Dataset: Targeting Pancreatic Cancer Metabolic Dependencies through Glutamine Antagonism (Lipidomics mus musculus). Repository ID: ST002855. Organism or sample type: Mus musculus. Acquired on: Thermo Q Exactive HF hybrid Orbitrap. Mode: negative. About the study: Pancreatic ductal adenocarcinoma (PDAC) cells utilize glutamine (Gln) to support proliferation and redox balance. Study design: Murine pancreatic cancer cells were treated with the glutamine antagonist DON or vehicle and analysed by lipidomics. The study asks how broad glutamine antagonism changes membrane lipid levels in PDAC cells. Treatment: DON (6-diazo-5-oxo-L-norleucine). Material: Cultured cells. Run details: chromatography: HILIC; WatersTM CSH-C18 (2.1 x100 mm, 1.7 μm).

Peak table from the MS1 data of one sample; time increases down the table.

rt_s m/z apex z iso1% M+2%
1038 973.6465 6.1e3 - - -
1041 765.6621 1.3e4 - - -
1041 867.6351 1.3e4 - - -
1041 723.6520 1.1e4 - - -
1041 863.6895 1.1e4 - - -
1041 739.6470 1.1e4 - - -
1041 1015.8598 7.2e3 - - -
1042 879.6072 2.4e4 - - -
1042 901.6434 7.8e3 - - -
1043 877.6643 2.4e4 - - -
1043 796.7413 2.0e4 1 46 -
1043 799.7160 1.5e4 - - -
1043 752.7148 1.3e4 - - -
1043 565.3482 8.2e3 - - -
1043 830.7298 6.8e3 - - -
1043 792.6115 6.2e3 - - -
1043 567.5362 6.0e3 - - -
1045 393.2947 3.4e4 - - -
1045 755.6898 9.2e3 - - -
1045 883.5839 7.8e3 - - -
1045 1118.8676 7.5e3 - - -
1045 613.3971 7.1e3 - - -
1045 505.1472 6.1e3 - - -
1046 797.5921 3.0e4 1 57 -
1046 701.5947 1.9e4 - - -
1046 867.6046 6.6e3 - - -
1046 1765.4256 6.0e3 - - -
1047 507.5145 3.1e4 1 38 -
1047 767.6894 1.2e4 - - -
1047 944.6259 9.9e3 - - -
1047 1016.8622 6.4e3 - - -
1049 971.6445 1.7e4 1 63 -
1049 439.2838 1.2e4 - - -
1049 655.9438 9.0e3 - - -
1049 621.4688 6.9e3 - - -
1049 691.5378 6.0e3 - - -
1050 822.6413 2.2e4 1 31 -
1050 880.6095 1.9e4 - - -
1050 907.8209 1.4e4 - - -
1050 473.3060 6.3e3 - - -
1051 904.8459 1.4e4 - - -
1051 855.5625 6.8e3 - - -
1051 523.2565 6.2e3 - - -
1052 796.5986 4.0e4 - - -
1052 760.6217 3.6e4 1 26 -
1052 970.6739 1.5e4 - - -
1052 954.6526 9.8e3 - - -
1052 687.5791 9.8e3 - - -
1052 488.3958 8.0e3 - - -
1054 810.7570 3.0e4 1 62 -
1054 813.7316 3.0e4 1 52 -
1054 769.7049 2.2e4 1 56 -
1054 786.7125 1.4e4 - - -
1054 447.2184 6.3e3 - - -
1054 607.5677 6.3e3 - - -
1055 766.7303 2.6e4 1 69 -
1055 742.6858 6.7e3 - - -
1056 759.6189 6.0e4 - - -
1056 908.6489 1.6e4 - - -
1056 835.6167 1.1e4 1 60 -
1058 968.6701 4.0e4 - - -
1058 659.5481 1.1e4 - - -
1058 778.7306 6.9e3 - - -
1058 411.2703 6.5e3 - - -
1058 460.3305 6.2e3 - - -
1058 973.6480 6.0e3 - - -
1059 463.3463 1.8e4 - - -
1059 762.6187 6.8e3 - - -
1060 851.6311 2.6e4 1 53 -
1060 729.6260 1.5e4 - - -
1060 834.6592 1.0e4 - - -
1060 1013.8258 7.7e3 - - -
1060 1076.8205 7.4e3 - - -
1060 353.0029 6.1e3 - - -
1061 878.6666 1.9e4 - - -
1061 521.5303 1.2e4 - - -
1061 595.5677 6.9e3 - - -
1063 745.4579 8.5e3 - - -
1064 969.6729 3.1e4 - - -
1064 702.5977 1.0e4 - - -
1064 466.3024 8.7e3 - - -
1064 465.1702 8.0e3 - - -
1064 1134.9071 7.3e3 - - -
1064 825.7759 6.8e3 - - -
1066 905.8300 2.1e4 1 58 -
1066 630.3690 1.2e4 - - -
1066 781.7493 1.2e4 - - -
1066 783.7210 1.2e4 - - -
1066 392.1774 1.1e4 - - -
1066 570.3475 9.8e3 - - -
1066 909.5993 7.0e3 - - -
1067 792.7464 1.4e4 - - -
1067 391.1538 1.3e4 - - -
1067 613.3970 7.2e3 - - -
1067 609.5832 6.5e3 - - -
1068 394.2629 3.2e4 - - -
1068 412.2165 1.2e4 - - -
1068 863.6908 9.0e3 - - -
1068 488.3171 6.8e3 - - -
1068 422.9319 6.6e3 - - -
